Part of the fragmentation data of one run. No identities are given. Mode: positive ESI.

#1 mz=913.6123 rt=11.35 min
494.5679; 999
469.3203; 490
469.3664; 399
659.3721; 385
911.6253; 385
222.1164; 338
495.5722; 338
909.5478; 309
583.9202; 305
685.3737; 300
910.6539; 290
657.3493; 276
158.9626; 266
538.2253; 262
752.5421; 262
354.7438; 252
309.0988; 243
145.0515; 233
911.5720; 228
332.1122; 219
347.1418; 214
431.2990; 214
163.0617; 209
416.1498; 209
809.2593; 209
341.2746; 205
470.3337; 205
601.3325; 205
826.1732; 205
226.9554; 200
232.9077; 200
589.2706; 200
881.4584; 200
225.0716; 195
347.1158; 195
439.1631; 195

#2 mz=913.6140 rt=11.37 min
494.5666; 999
469.3647; 614
659.3624; 476
657.3441; 416
751.5386; 387
658.3505; 374
438.5097; 335
226.9507; 296
470.3700; 293
660.3669; 282
495.5651; 248
469.3245; 243
911.6542; 233
347.0968; 214
313.2720; 199
365.1123; 199
405.1282; 196
910.6530; 194
910.5179; 191
909.6431; 188
911.5834; 188
496.5624; 186
497.2952; 183
910.6252; 183
631.3365; 178
659.2386; 175
470.3262; 170
466.5410; 165
523.6112; 152
530.0339; 149
439.5053; 147
452.5179; 141
900.2845; 141
107.1382; 131
295.1998; 131
685.3615; 131

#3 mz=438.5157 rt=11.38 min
372.1600; 999
320.9784; 911
301.1797; 894
301.2211; 859
149.0214; 841
341.2602; 806
247.2331; 788
176.9499; 771
232.9899; 771
353.1304; 666
185.8892; 648
186.2204; 613
421.3632; 613
371.1631; 596

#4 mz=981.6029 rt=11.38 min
913.5861; 999
914.5821; 495
915.5936; 136
657.3270; 116
916.5845; 103
164.9216; 97
226.9470; 80
267.1360; 59
805.9570; 57
311.2969; 56
569.4491; 55
979.6553; 54
158.9680; 53
461.1232; 51
503.5192; 50
141.9712; 49
335.2026; 49
913.3616; 49
299.1901; 48
223.0549; 46
315.1150; 46
503.3654; 46
521.3139; 46
536.8018; 46
539.2282; 46
540.8748; 46
594.8547; 46
198.9568; 45
912.3694; 45
977.6573; 45
247.1674; 44
315.2351; 44
398.3905; 44
422.1561; 44
441.2888; 44
977.7242; 44

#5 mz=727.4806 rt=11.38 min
725.5642; 999
550.4843; 847
685.4343; 670
202.0935; 658
343.1231; 658
447.1824; 658
723.5102; 658
709.5508; 632
249.1771; 620
419.2333; 620
334.1977; 594
537.4550; 594
418.3617; 582
724.6170; 582
285.0877; 569
334.2413; 569
418.1134; 569
657.3715; 569
665.4049; 569
277.1726; 557
567.4846; 557
311.2596; 531
723.2622; 531
724.5259; 531
252.8727; 506
313.2695; 506
378.6908; 506
470.3143; 506
689.4438; 506
169.0527; 493
253.8674; 493
381.2513; 493
142.9404; 481
163.1458; 481
543.3864; 481
587.2534; 481

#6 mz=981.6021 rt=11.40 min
913.5870; 999
914.5913; 628
915.5908; 290
935.5674; 71
936.5764; 60
916.5885; 57
657.3414; 51
494.5621; 51
503.4989; 50
659.3664; 42
502.4961; 41
660.3647; 41

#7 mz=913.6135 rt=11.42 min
659.3605; 999
657.3458; 569
494.5669; 405
660.3657; 328
751.5284; 216
658.3484; 157
661.3655; 151
438.5071; 105
752.5325; 102
347.0968; 94

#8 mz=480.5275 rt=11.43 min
256.2653; 999
441.2936; 676
242.2850; 588
105.0697; 451
284.2927; 451
438.9633; 441
478.4117; 441
267.1426; 421
417.3815; 421
410.6834; 411
478.4421; 411
267.2760; 402
102.0882; 392
226.7800; 392
228.2396; 392
436.9849; 392
167.0172; 382
398.1484; 372
421.3716; 363
258.2752; 353
281.8676; 353
475.4041; 353
477.2811; 353
257.2684; 343
442.2511; 343
449.2894; 343

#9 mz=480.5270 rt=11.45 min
256.2611; 999
441.2982; 838
284.2938; 729
228.2304; 481
478.3122; 467
355.2600; 459
478.2161; 437
346.9937; 416
423.1707; 416
127.1535; 408
307.1915; 401
477.2655; 401
478.3915; 372
304.7268; 364
172.0729; 357
442.2968; 350
450.7076; 350
144.1421; 343
279.2639; 343
371.1646; 343
307.2473; 321
407.4146; 313
215.1045; 299
352.1698; 299
442.3261; 299
478.1588; 299
225.1225; 292
477.3886; 292
477.5036; 292
326.3419; 284
434.3509; 284

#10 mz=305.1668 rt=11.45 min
101.0632; 999
266.0408; 999
303.1966; 979
104.9983; 919
303.1159; 899
293.9018; 879
303.1601; 839
195.0988; 759
135.9955; 719
231.1313; 719
211.8390; 699

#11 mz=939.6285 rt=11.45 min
685.3805; 999
657.3434; 683
494.5666; 544
495.5682; 493
634.8611; 449
936.6553; 373
522.6070; 360
370.1262; 354
503.3002; 335
158.9607; 323
456.3404; 323
338.0251; 310
498.9030; 291
872.0192; 291
226.9510; 284
244.9258; 284
775.5354; 284
198.9675; 278
495.2777; 278
876.7272; 278
236.0865; 272
714.3192; 272
937.5917; 272
327.2089; 266
419.9181; 266
507.1877; 266
533.2322; 266
575.4987; 266
875.2487; 266
937.8777; 266
640.3501; 259
800.0238; 259
802.5195; 259
869.5643; 259
936.4215; 259
257.1057; 253

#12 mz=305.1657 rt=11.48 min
303.1412; 999
134.0991; 491
56.9532; 415
175.0409; 406
303.1068; 364
235.1243; 330
302.1579; 322
263.1209; 305

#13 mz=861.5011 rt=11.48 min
583.2511; 999
859.5303; 937
859.4507; 600
226.9514; 533
637.4861; 352
216.9181; 343
605.2357; 300
757.5123; 271
474.4583; 266
797.5378; 266
858.6115; 262
417.2633; 252
527.1969; 247
859.6219; 247
191.1466; 228
248.1195; 228
603.2229; 224
132.0649; 219
592.8469; 214
270.9849; 209
375.2440; 209
522.8419; 209
581.2306; 209
307.0451; 200
577.5419; 200
649.4274; 200
217.0882; 190
857.7441; 190
859.0969; 190
284.8055; 186
320.8572; 186
371.2030; 186
554.4512; 186
301.2142; 181
536.2606; 181
558.8369; 181

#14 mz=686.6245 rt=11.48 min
683.4328; 999
684.4337; 497
226.9525; 205
558.8745; 185
386.2611; 173
425.0890; 167
684.5176; 167
97.9484; 162
486.9289; 162
620.3735; 159
231.1949; 156
430.2825; 156
182.1285; 153
288.1978; 153
233.1722; 150
173.1371; 144
243.1802; 144
619.5113; 144
185.1410; 141
283.1822; 141
561.3804; 141
417.4097; 139
601.4404; 139
648.4286; 136
299.1384; 133
308.2585; 133
650.4624; 133
216.9240; 130
212.0941; 127
429.0838; 124
445.3661; 124
542.8483; 124
149.0432; 121
175.1463; 121
238.2044; 121
286.1337; 121

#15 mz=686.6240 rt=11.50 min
683.4344; 999
684.4346; 376
668.5961; 230
447.9064; 227
618.4020; 213
684.5466; 172
410.1468; 169
299.1866; 163
158.9618; 146
193.1251; 146
235.1212; 140
173.1502; 134
339.0907; 134
494.5707; 134
235.0846; 131
193.1577; 128
492.1336; 128
341.0105; 122
123.0879; 119
544.5048; 119
600.9083; 119
229.0483; 117
455.2696; 117
662.6143; 117
214.1482; 114
221.1477; 114
617.3966; 114
631.5920; 114
289.2494; 108
417.2795; 108
283.2524; 105
345.0205; 105
433.1944; 105
625.4698; 105
655.4767; 105
683.3560; 105

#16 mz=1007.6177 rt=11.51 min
939.6015; 999
940.6055; 696
941.6041; 264
659.3690; 162
940.5165; 127
226.9561; 110
205.0095; 96
477.2715; 94
942.6245; 92
469.3867; 91
807.5226; 91
115.1114; 89
835.4711; 86
592.8273; 81
940.7184; 81
295.9491; 79
595.3352; 79
362.9325; 77
660.4337; 77
140.1205; 76
232.9017; 76
299.0764; 76
673.4629; 76
583.8773; 74
727.3463; 74
409.1237; 73
481.1490; 73
795.7906; 73
599.3579; 69
872.6187; 69
333.1978; 68
455.4055; 68
464.8959; 68
596.7686; 68
697.4412; 68
941.7642; 68

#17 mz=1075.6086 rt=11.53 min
939.6016; 999
940.6047; 587
941.6035; 208
942.6021; 110
659.3668; 55
793.1133; 52
255.1369; 50
449.2122; 50
494.6038; 49
942.8438; 48
524.2205; 47
943.1249; 47
593.3964; 44
829.1553; 44
577.9186; 43

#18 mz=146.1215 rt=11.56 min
131.9617; 999
103.9549; 916
121.9674; 504
133.9592; 387
123.9632; 369
105.9543; 309
132.0829; 100
49.0225; 98
104.9571; 93
135.1102; 91
131.9937; 81
132.9625; 78
122.9690; 74
131.9000; 72
52.0269; 71
100.1118; 67
63.9905; 66
130.8826; 64

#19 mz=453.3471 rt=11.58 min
187.0355; 999
188.0379; 151
451.2105; 75
451.2580; 50
186.9816; 48
321.1709; 40

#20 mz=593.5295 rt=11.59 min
313.2727; 999
575.5012; 447
337.2738; 349
314.2761; 225
576.5049; 211
577.5078; 188
133.0993; 154
338.2800; 148
591.4356; 116
590.4021; 113
147.1348; 93
320.8714; 93
179.1742; 91
261.2357; 91
364.1810; 91
165.1653; 89
272.1689; 89
569.2162; 89
95.0830; 88
263.2347; 88
246.2295; 82
525.2866; 82
120.0859; 80
270.2842; 79
302.1440; 79
498.9830; 79
232.0915; 77
239.2314; 77
591.8828; 77
119.0869; 75
135.1127; 75
252.8853; 75
270.9783; 75
123.1131; 73
257.2526; 73
591.5316; 73

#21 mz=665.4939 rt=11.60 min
204.1100; 999
663.4580; 942
226.9546; 799
311.2970; 782
362.9316; 662
662.5002; 622
441.3393; 611
484.3521; 548
215.0668; 497
430.9123; 468
594.5067; 440
663.9462; 428
173.0871; 365
627.4814; 365
647.4590; 348
108.0836; 337
341.1630; 337
202.0622; 320
647.6119; 320
468.3128; 314
203.0924; 302
217.0865; 302
662.4574; 302
358.1755; 297
243.8770; 285
272.1947; 285
661.4509; 285
147.0379; 280
239.7670; 280
388.2633; 280
483.3453; 280
648.4975; 280
119.0737; 274
399.1688; 274
587.4744; 274
646.6105; 274

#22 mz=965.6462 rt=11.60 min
685.3788; 999
683.3527; 978
684.3657; 617
686.3876; 527
335.1766; 416
279.1205; 395
515.3728; 381
549.4371; 375
307.1822; 368
961.5815; 361
533.3832; 354
216.9119; 333
845.5806; 333
341.1200; 319
665.4933; 319
873.6232; 319
803.5665; 312
395.1115; 305
521.3358; 305
931.6516; 305
226.9490; 298
522.5937; 298
667.4854; 298
711.3815; 298
337.1397; 291
474.4705; 291
619.5698; 291
901.5926; 291
502.3980; 284
870.5435; 284
963.5676; 284
963.6407; 284
489.3994; 277
651.2484; 277
902.4520; 277
495.5562; 270

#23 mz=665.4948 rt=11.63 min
204.1102; 999
341.1694; 637
647.4597; 495
430.9127; 479
663.4672; 314
362.9246; 266
637.4856; 266
399.1795; 263
226.9491; 241
484.3532; 227
265.9597; 183
371.1760; 183
357.1728; 176
594.4894; 172
205.1179; 160
215.0726; 158

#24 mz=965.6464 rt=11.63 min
901.5771; 999
803.5532; 670
685.3741; 642
683.3603; 595
686.3770; 444
684.3643; 289
498.8896; 282
835.4511; 262
903.5764; 234
214.1540; 230
307.1531; 230
666.4724; 218
319.1553; 206
859.4758; 198
623.2518; 194
825.5617; 194
921.3785; 190
962.5952; 190
952.6609; 182
320.1836; 178
716.6136; 174
835.5072; 174
924.5771; 174
602.5213; 170
828.8244; 166
145.0515; 163
880.8571; 163
898.5234; 163
963.6056; 163
688.3727; 159
963.8318; 159
325.2067; 155
338.2640; 155
362.9406; 155
772.7224; 155
812.4277; 155

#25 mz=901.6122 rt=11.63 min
645.3445; 999
659.3613; 970
666.4680; 546
362.9191; 532
836.4600; 510
494.5665; 503
660.3656; 460
898.7620; 438
435.2805; 431
226.9518; 424
647.3436; 424
99.0525; 403
350.1148; 388
348.0956; 381
405.1510; 381
751.5750; 381
349.2328; 374
898.5955; 359
363.9227; 345
463.3223; 338
475.6510; 338
257.1004; 331
625.2729; 331
228.9730; 323
647.2480; 323
492.2616; 316
861.5191; 316
897.7414; 316
247.7277; 309
899.6378; 309
833.4835; 302
837.4688; 302
192.9752; 295
378.2802; 295
517.2456; 288
529.2133; 288

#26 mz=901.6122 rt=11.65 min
645.3477; 999
659.3569; 433
646.3500; 341
661.3598; 315
836.4657; 255
405.1370; 204
740.5392; 204
497.3016; 194
739.5325; 191
660.3612; 183
226.9516; 168
483.2930; 168
494.5685; 155
837.4645; 147
647.3498; 145
835.4586; 145
634.8812; 142
693.3062; 142
295.2376; 139
898.8046; 139
345.0910; 137
313.1680; 132
565.0742; 129
232.1402; 126
579.2174; 126
264.1745; 124
826.5634; 124
862.4957; 124
899.6713; 124
299.2541; 121
388.2823; 121
640.4765; 121
899.4941; 121
294.9402; 116
334.1978; 116
860.4278; 116

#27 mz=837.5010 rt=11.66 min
835.4618; 999
583.2476; 705
613.4839; 671
702.8676; 549
226.9515; 460
362.9285; 397
353.2599; 362
581.2258; 358
614.4816; 348
375.2474; 343
579.2238; 338
634.8802; 338
311.2865; 318
835.5421; 304
770.8655; 299
165.0989; 279
200.1742; 269
602.5785; 264
771.4843; 264
584.2595; 250
182.9676; 240
465.3040; 235
494.5785; 230
532.8558; 230
150.0631; 225
711.3123; 225
637.4063; 220
296.8710; 215
358.1298; 215
498.9044; 215
612.4630; 215
216.9270; 211
230.9904; 206
248.2042; 206
313.2723; 206
354.2797; 206

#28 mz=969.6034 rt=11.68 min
901.5800; 999
902.5882; 601
966.6167; 298
903.5889; 248
965.6167; 175
226.9515; 137
837.4640; 130
839.4461; 121
967.6096; 121
835.4672; 106
967.6981; 106
683.3679; 97
904.6017; 97
646.3315; 93
583.2950; 91
839.4950; 91
294.9465; 90
362.9375; 90
300.2613; 88
838.4890; 82
345.0255; 80
665.4653; 80
804.3015; 80
800.5412; 79
898.8211; 79
900.4149; 79
430.9026; 77
584.4059; 77
603.3253; 77
645.2845; 77
748.3478; 75
168.1093; 73
667.2377; 73
800.4961; 73
581.2252; 71
832.7189; 71

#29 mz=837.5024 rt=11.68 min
835.4603; 999
583.2492; 859
226.9511; 800
613.4890; 749
581.2341; 512
272.9802; 465
582.2356; 393
362.9283; 373
270.9869; 364
835.5349; 351
585.2435; 343
584.2645; 322
614.4758; 292
329.0230; 262
634.8866; 262
789.5199; 245
566.8905; 241
322.1987; 237
579.2169; 237
611.4570; 220
702.8548; 207
771.4775; 207
430.9166; 203
494.5681; 203
564.4963; 203
173.0715; 190
285.1479; 190
637.8289; 190
468.5028; 186
530.4321; 178
580.2900; 173
198.9678; 169
294.9329; 169
400.1717; 169
493.2729; 169
761.1365; 169

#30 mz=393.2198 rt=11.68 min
226.9547; 999
349.1842; 999
129.9894; 842
333.2048; 823
168.0861; 803
306.2815; 686
391.1989; 646

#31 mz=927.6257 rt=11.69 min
861.4718; 999
862.4760; 666
495.5644; 467
494.5601; 433
925.6360; 381
685.3816; 342
645.3397; 337
925.5278; 298
347.2159; 255
859.5314; 251
923.5875; 251
859.4402; 247
365.0586; 234
226.9442; 208
329.0400; 208
583.2358; 208
863.4706; 208
119.8460; 203
627.3223; 203
925.3936; 203
346.0672; 199
390.2686; 195
902.6319; 195
227.1994; 190
287.1241; 190
690.4364; 190
660.4383; 182
248.2446; 177
266.2711; 177
809.8028; 177
844.9735; 177
294.9363; 173
505.4050; 173
880.1182; 173
887.5082; 173
198.9734; 169

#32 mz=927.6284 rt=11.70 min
863.4778; 999
861.4730; 938
862.4827; 848
685.3704; 666
494.5686; 628
226.9527; 620
925.6555; 560
924.8253; 462
201.0845; 446
798.5549; 424
493.4677; 416
925.7566; 416
232.1339; 401
347.1975; 401
860.5144; 401
583.2650; 393
925.5969; 378
163.1507; 356
215.1161; 356
457.2845; 356
498.8894; 356
507.2816; 356
571.1835; 356
850.5310; 348
859.4330; 348
645.3351; 333
257.0737; 325
324.1953; 318
329.0330; 318
423.2729; 318
284.1708; 310
613.4674; 310
687.4016; 310
343.2003; 303
620.3979; 295
881.2939; 295

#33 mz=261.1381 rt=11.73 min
259.0809; 999
259.1664; 700
259.2804; 672
219.1115; 581
90.9782; 536
256.3150; 527
199.1617; 509
187.8426; 454
190.9018; 454
104.9310; 409
76.9308; 391
205.0751; 391
210.8554; 372
220.0938; 363
259.0207; 345
243.0731; 336
259.1185; 336
242.1462; 327

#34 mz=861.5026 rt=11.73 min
859.5344; 999
583.2503; 825
605.2398; 755
637.4806; 711
325.2068; 423
585.2520; 396
226.9488; 380
584.2549; 369
858.6224; 369
859.4760; 347
638.4854; 331
237.2317; 309
583.1755; 309
200.9588; 298
353.1828; 298
702.8709; 293
859.6444; 293
158.9632; 282
294.9366; 277
494.5758; 277
614.4887; 261
142.9404; 255
212.9907; 250
775.5801; 250
142.8286; 244
405.2686; 244
535.3900; 244
679.3328; 244
394.3569; 239
857.5641; 239
283.0851; 233
331.2825; 233
294.2227; 228
581.2559; 228
594.2773; 228
817.6041; 228

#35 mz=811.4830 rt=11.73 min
589.4821; 999
270.9828; 632
809.6398; 617
555.2158; 484
809.4557; 478
583.2538; 462
590.4889; 345
200.9599; 314
329.0306; 308
427.1926; 298
195.0075; 276
217.1967; 276
243.9427; 276
239.2376; 271
301.2246; 266
498.9120; 260
291.0497; 255
404.8999; 255
708.9837; 250
809.7754; 244
158.9652; 239
474.3820; 239
636.4683; 239
277.2157; 234
341.0507; 234
249.2305; 229
281.2364; 229
537.9258; 229
808.5790; 229
448.6524; 218
807.3362; 218
351.2432; 213
579.2172; 213
665.4609; 213
748.5447; 213
305.1092; 207

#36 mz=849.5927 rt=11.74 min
845.5916; 999
193.1080; 864
235.1732; 743
362.9265; 743
233.0780; 715
300.1892; 689
373.1343; 661
540.1899; 661
158.9658; 648
268.9999; 648
569.2241; 648
226.9577; 635
277.1726; 635
215.1455; 621
391.2132; 621
551.4187; 621
372.9920; 607
245.9205; 594
174.1232; 580
313.2066; 580
474.3803; 580
168.9802; 567
308.8857; 567
783.5596; 567
847.4472; 567
847.5350; 567
223.0995; 553
312.1590; 553
457.2593; 553
138.0316; 540
593.2104; 540
357.1736; 526
742.5182; 526
744.4447; 526
341.2603; 513
494.5717; 513

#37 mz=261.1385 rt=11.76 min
259.1115; 999
259.0740; 568
237.1120; 440
259.2143; 440
201.1439; 431
259.0208; 385
173.9603; 330
189.0884; 321

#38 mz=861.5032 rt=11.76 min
859.5383; 999
583.2546; 694
605.2369; 606
584.2587; 344
606.2327; 331
637.4818; 301
583.3042; 233
607.2471; 195
653.4095; 178
270.9816; 175
586.2553; 175
858.7077; 169
214.1744; 165
302.1198; 165
640.5264; 165
449.2637; 156
406.9166; 152
432.2008; 152
625.4449; 149
638.4774; 149
576.3228; 146
442.2968; 143
576.4470; 143
742.5667; 143
722.4326; 139
149.0213; 136
236.1297; 133
461.3282; 130
489.0258; 130
301.2111; 126
409.1237; 126
814.5734; 126
858.4434; 126
170.9989; 123
523.5746; 123
581.2294; 123

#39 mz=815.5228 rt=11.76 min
815.5112; 999
811.4568; 413
589.4803; 380
812.4691; 344
813.4616; 338
750.5133; 248
591.4881; 201
749.5317; 201
583.2489; 181
590.4865; 179
351.2499; 165
353.2591; 161
413.7338; 139
587.4709; 132
588.4610; 132
493.2855; 125
341.0543; 118
311.2687; 116
180.0742; 114
264.1323; 114
749.5013; 110
809.3277; 110
693.3728; 107
732.4489; 107
771.5223; 107
274.1819; 105
555.2292; 105
813.6345; 105
543.1913; 103
212.9790; 101
363.2586; 101
388.9450; 101
506.3633; 101
536.5693; 101
590.0877; 101
643.5471; 101

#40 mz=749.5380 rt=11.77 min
746.8451; 999
747.8457; 730
497.3097; 618
493.2767; 409
495.5701; 404
226.9533; 339
344.2003; 330
347.2125; 311
236.1477; 307
147.1178; 288
687.9116; 288
686.4316; 274
158.9632; 270
309.2390; 256
189.1678; 242
346.2156; 242
494.5475; 242
516.3227; 237
579.3607; 237
224.9433; 218
383.1187; 214
409.2807; 214
423.0888; 214
474.3640; 214
116.0550; 204
466.4936; 204
579.1738; 204
745.8164; 204
629.4131; 200
710.4012; 200
215.9606; 195
243.1086; 195
735.2687; 195
341.2675; 186
365.0779; 186
460.3669; 186

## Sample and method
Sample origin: Cyanobacteria
Instrument: maXis
Preparation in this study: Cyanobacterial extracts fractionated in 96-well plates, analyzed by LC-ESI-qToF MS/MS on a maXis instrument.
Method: LC-ESI-qToF MS/MS, maXis
Title: Cyanobacteria
Accession: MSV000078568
